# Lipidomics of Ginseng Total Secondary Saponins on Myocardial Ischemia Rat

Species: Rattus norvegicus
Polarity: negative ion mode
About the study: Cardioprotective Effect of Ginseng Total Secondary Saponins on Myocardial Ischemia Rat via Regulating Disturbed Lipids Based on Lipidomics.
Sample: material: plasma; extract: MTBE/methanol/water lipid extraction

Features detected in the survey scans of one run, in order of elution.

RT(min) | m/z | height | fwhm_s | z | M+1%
9.07 | 612.353 | 1.4e3 | 10 | - | -
9.08 | 1004.678 | 2.9e3 | 5 | - | -
9.12 | 568.096 | 1.9e3 | 8 | 2 | 101
9.12 | 568.105 | 1.4e3 | 10 | - | -
9.12 | 568.041 | 1.3e3 | 8 | - | -
9.14 | 610.419 | 5.5e3 | 9 | - | -
9.14 | 569.285 | 2.3e3 | 8 | - | -
9.14 | 568.020 | 2.3e3 | 8 | 2 | 104
9.14 | 568.139 | 2.3e3 | 10 | - | -
9.14 | 568.086 | 2.1e3 | 6 | 2 | 82
9.14 | 569.219 | 1.8e3 | 10 | - | -
9.14 | 568.677 | 1.6e3 | 12 | - | -
9.14 | 568.072 | 1.5e3 | 7 | - | -
9.14 | 569.235 | 1.5e3 | 8 | - | -
9.15 | 612.388 | 4.9e3 | 13 | - | -
9.15 | 569.378 | 4.7e3 | 9 | - | -
9.15 | 545.873 | 4.0e3 | 7 | - | -
9.15 | 568.119 | 3.8e3 | 6 | 3 | 112
9.15 | 1091.520 | 3.4e3 | 5 | - | -
9.15 | 568.671 | 3.0e3 | 7 | - | -
9.15 | 568.639 | 3.0e3 | 7 | - | -
9.15 | 568.108 | 2.8e3 | 7 | 2 | 50
9.15 | 1092.782 | 2.7e3 | 7 | - | -
9.15 | 568.698 | 2.6e3 | 6 | 3 | 52
9.15 | 568.026 | 2.6e3 | 7 | 2 | 93
9.15 | 568.133 | 2.5e3 | 5 | 3 | 159
9.15 | 568.606 | 2.4e3 | 7 | 2 | 51
9.15 | 568.148 | 2.4e3 | 6 | 3 | 161
9.15 | 568.054 | 2.3e3 | 8 | 2 | 105
9.15 | 569.304 | 2.3e3 | 7 | - | -
9.15 | 569.205 | 2.2e3 | 8 | - | -
9.15 | 1091.467 | 2.1e3 | 6 | 3 | 145
9.15 | 568.745 | 2.0e3 | 8 | 2 | 80
9.15 | 568.707 | 2.0e3 | 5 | 3 | 68
9.15 | 569.274 | 2.0e3 | 7 | - | -
9.15 | 568.079 | 1.9e3 | 9 | - | -
9.15 | 568.621 | 1.8e3 | 8 | - | -
9.15 | 568.734 | 1.8e3 | 8 | 3 | 90
9.15 | 568.682 | 1.7e3 | 9 | 2 | 93
9.15 | 569.297 | 1.7e3 | 12 | - | -
9.15 | 568.125 | 1.7e3 | 18 | 2 | 109
9.15 | 568.624 | 1.6e3 | 7 | - | -
9.15 | 568.090 | 1.6e3 | 10 | 2 | 111
9.15 | 567.987 | 1.5e3 | 13 | - | -
9.15 | 1091.357 | 1.5e3 | 6 | - | -
9.15 | 568.012 | 1.4e3 | 6 | - | -
9.15 | 568.723 | 1.4e3 | 7 | 3 | 120
9.15 | 567.913 | 1.4e3 | 9 | - | -
9.15 | 567.846 | 1.3e3 | 8 | - | -
9.17 | 1081.699 | 6.5e3 | 10 | 1 | 73
9.17 | 677.497 | 4.4e3 | 9 | - | -
9.17 | 568.152 | 2.7e3 | 9 | 3 | 121
9.17 | 568.690 | 2.7e3 | 7 | 2 | 60
9.17 | 569.228 | 2.2e3 | 8 | - | -
9.17 | 567.973 | 2.1e3 | 8 | - | -
9.17 | 568.611 | 2.0e3 | 8 | - | -
9.17 | 568.657 | 1.7e3 | 9 | - | -
9.17 | 568.001 | 1.6e3 | 5 | - | -
9.17 | 567.963 | 1.6e3 | 8 | - | -
9.17 | 568.063 | 1.5e3 | 8 | - | -
9.17 | 1091.427 | 1.5e3 | 6 | 3 | 280
9.17 | 568.786 | 1.2e3 | 8 | 3 | 116
9.19 | 559.337 | 5.5e3 | 13 | - | -
9.19 | 560.331 | 5.0e3 | 16 | - | -
9.19 | 568.531 | 3.3e3 | 7 | 2 | 41
9.19 | 568.164 | 2.1e3 | 4 | 3 | 154
9.19 | 568.126 | 1.9e3 | 9 | 2 | 108
9.19 | 568.032 | 1.9e3 | 9 | - | -
9.19 | 1092.908 | 1.8e3 | 7 | - | -
9.21 | 508.332 | 4.9e3 | 5 | 1 | 25
9.21 | 568.643 | 2.1e3 | 7 | - | -
9.21 | 568.197 | 1.9e3 | 12 | - | -
9.21 | 569.431 | 1.2e3 | 8 | - | -
9.22 | 652.324 | 4.5e3 | 14 | - | -
9.22 | 620.324 | 2.4e3 | 14 | - | -
9.22 | 568.574 | 1.8e3 | 9 | - | -
9.24 | 704.337 | 5.9e3 | 9 | - | -
9.24 | 480.303 | 5.3e3 | 7 | - | -
9.24 | 548.298 | 3.3e3 | 4 | - | -
9.24 | 838.594 | 2.0e3 | 19 | - | -
9.26 | 627.409 | 5.3e3 | 9 | - | -
9.26 | 600.390 | 5.0e3 | 10 | - | -
9.26 | 653.340 | 2.9e3 | 8 | - | -
9.33 | 611.368 | 4.9e3 | 7 | - | -
9.33 | 586.346 | 1.1e3 | 5 | - | -
9.35 | 534.358 | 6.4e3 | 5 | - | -
9.35 | 584.349 | 3.7e3 | 4 | - | -
9.37 | 594.362 | 2.9e3 | 7 | - | -
9.51 | 552.368 | 5.7e3 | 7 | - | -
9.51 | 572.350 | 3.1e3 | 5 | - | -
9.55 | 950.676 | 1.8e3 | 10 | - | -
9.57 | 620.394 | 2.7e3 | 7 | - | -
9.62 | 599.369 | 3.2e3 | 7 | - | -
9.66 | 522.357 | 3.2e3 | 7 | - | -
9.79 | 540.332 | 2.5e3 | 30 | - | -
9.81 | 627.409 | 5.4e3 | 9 | - | -
9.81 | 949.673 | 4.7e3 | 26 | 1 | 51
9.81 | 600.391 | 3.7e3 | 8 | - | -
9.81 | 677.498 | 3.2e3 | 7 | - | -
9.82 | 610.419 | 4.6e3 | 7 | - | -
9.82 | 939.644 | 3.2e3 | 7 | - | -
9.86 | 606.415 | 2.9e3 | 7 | - | -
10.02 | 712.397 | 6.0e3 | 5 | - | -
10.04 | 681.297 | 3.9e3 | 5 | - | -
10.08 | 664.382 | 4.2e3 | 5 | - | -
10.08 | 536.373 | 2.6e3 | 5 | - | -
10.24 | 627.409 | 5.6e3 | 8 | - | -
10.24 | 600.391 | 3.6e3 | 5 | - | -
10.24 | 782.380 | 2.5e3 | 4 | - | -
10.28 | 601.280 | 2.6e3 | 5 | - | -
10.33 | 748.374 | 5.2e3 | 5 | - | -
10.37 | 540.272 | 5.5e3 | 7 | - | -
10.37 | 648.426 | 5.4e3 | 5 | - | -
10.37 | 569.366 | 1.7e3 | 4 | - | -
10.43 | 600.391 | 5.2e3 | 4 | - | -
10.43 | 725.510 | 2.2e3 | 5 | - | -
10.43 | 610.420 | 2.0e3 | 26 | - | -
10.46 | 608.431 | 3.8e3 | 5 | - | -
10.48 | 610.410 | 4.4e3 | 12 | - | -
10.53 | 524.278 | 2.7e3 | 7 | - | -
10.61 | 508.282 | 6.1e3 | 3 | - | -
10.61 | 745.393 | 2.2e3 | 4 | - | -
10.63 | 634.447 | 5.4e3 | 5 | - | -
10.64 | 734.379 | 5.1e3 | 7 | - | -
10.64 | 663.473 | 3.2e3 | 4 | - | -
10.83 | 692.412 | 3.0e3 | 4 | - | -
10.84 | 577.375 | 4.7e3 | 4 | - | -
10.90 | 590.420 | 2.0e3 | 4 | - | -
10.99 | 716.475 | 4.2e3 | 12 | - | -
10.99 | 600.391 | 3.6e3 | 8 | - | -
10.99 | 698.418 | 3.3e3 | 4 | - | -
11.01 | 828.555 | 5.4e3 | 13 | - | -
11.01 | 627.410 | 5.2e3 | 11 | - | -
11.01 | 744.423 | 2.9e3 | 4 | - | -
11.01 | 676.457 | 1.9e3 | 5 | - | -
11.03 | 772.455 | 2.7e3 | 5 | - | -
11.04 | 742.501 | 2.8e3 | 15 | - | -
11.08 | 610.446 | 4.3e3 | 5 | - | -
11.10 | 829.560 | 1.6e3 | 8 | - | -
11.12 | 636.462 | 3.2e3 | 5 | - | -
11.17 | 838.595 | 2.2e3 | 17 | - | -
11.30 | 862.487 | 6.2e3 | 4 | - | -
11.30 | 714.413 | 6.0e3 | 4 | 1 | 50
11.30 | 852.459 | 4.4e3 | 5 | - | -
11.30 | 717.519 | 3.1e3 | 7 | - | -
11.32 | 664.368 | 6.0e3 | 4 | 1 | 46
11.32 | 637.350 | 5.8e3 | 5 | - | -
11.32 | 601.373 | 5.2e3 | 5 | - | -
11.32 | 715.366 | 3.2e3 | 5 | - | -
11.43 | 720.444 | 3.0e3 | 4 | - | -
11.54 | 763.561 | 4.6e3 | 8 | - | -
11.59 | 828.517 | 4.1e3 | 3 | - | -
11.63 | 568.363 | 1.2e3 | 7 | - | -
11.66 | 666.472 | 2.1e3 | 4 | - | -
11.74 | 838.595 | 3.5e3 | 21 | - | -
11.74 | 826.534 | 1.9e3 | 14 | - | -
11.76 | 717.478 | 4.6e3 | 11 | - | -
11.76 | 769.503 | 4.4e3 | 7 | - | -
11.76 | 505.352 | 3.6e3 | 5 | - | -
11.76 | 413.781 | 2.5e3 | 8 | - | -
11.76 | 740.454 | 1.8e3 | 16 | - | -
11.77 | 479.357 | 4.7e3 | 7 | - | -
11.77 | 822.531 | 3.6e3 | 4 | - | -
11.77 | 713.438 | 2.2e3 | 8 | 1 | 43
11.77 | 828.512 | 1.5e3 | 12 | - | -
11.79 | 643.399 | 5.9e3 | 4 | - | -
11.79 | 557.458 | 3.8e3 | 8 | - | -
11.79 | 901.547 | 2.2e3 | 5 | - | -
11.79 | 827.517 | 1.3e3 | 4 | - | -
11.81 | 413.279 | 5.6e3 | 9 | - | -
11.81 | 871.498 | 3.2e3 | 5 | - | -
11.81 | 426.789 | 3.0e3 | 9 | 2 | 51
11.81 | 633.438 | 2.6e3 | 4 | - | -
11.81 | 829.511 | 2.1e3 | 5 | - | -
11.83 | 830.529 | 4.3e3 | 5 | - | -
11.83 | 1151.710 | 3.2e3 | 5 | - | -
11.83 | 950.676 | 3.1e3 | 22 | - | -
11.83 | 793.480 | 2.8e3 | 9 | - | -
11.85 | 740.528 | 2.4e3 | 22 | - | -
11.85 | 819.506 | 2.3e3 | 10 | - | -
11.85 | 827.630 | 1.2e3 | 5 | - | -
11.85 | 713.517 | 1.1e3 | 15 | - | -
11.85 | 853.547 | 8.5e2 | 14 | - | -
11.86 | 805.411 | 2.1e3 | 10 | - | -
11.88 | 852.578 | 3.8e3 | 4 | - | -
11.88 | 949.511 | 2.8e3 | 8 | - | -
11.88 | 740.475 | 2.7e3 | 9 | - | -
11.92 | 818.557 | 5.7e3 | 4 | - | -
11.92 | 907.535 | 3.9e3 | 4 | - | -
11.92 | 677.498 | 3.2e3 | 19 | - | -
11.94 | 736.481 | 3.3e3 | 8 | - | -
11.96 | 764.525 | 3.9e3 | 8 | - | -
11.96 | 932.521 | 2.0e3 | 7 | - | -
11.97 | 891.551 | 6.1e3 | 5 | 1 | 45
11.97 | 942.498 | 3.7e3 | 5 | - | -
11.99 | 428.765 | 6.1e3 | 4 | - | -
11.99 | 900.577 | 5.9e3 | 4 | 1 | 51
11.99 | 857.202 | 1.6e3 | 7 | - | -
12.01 | 892.534 | 2.1e3 | 7 | - | -
12.03 | 847.598 | 5.8e3 | 7 | 1 | 63
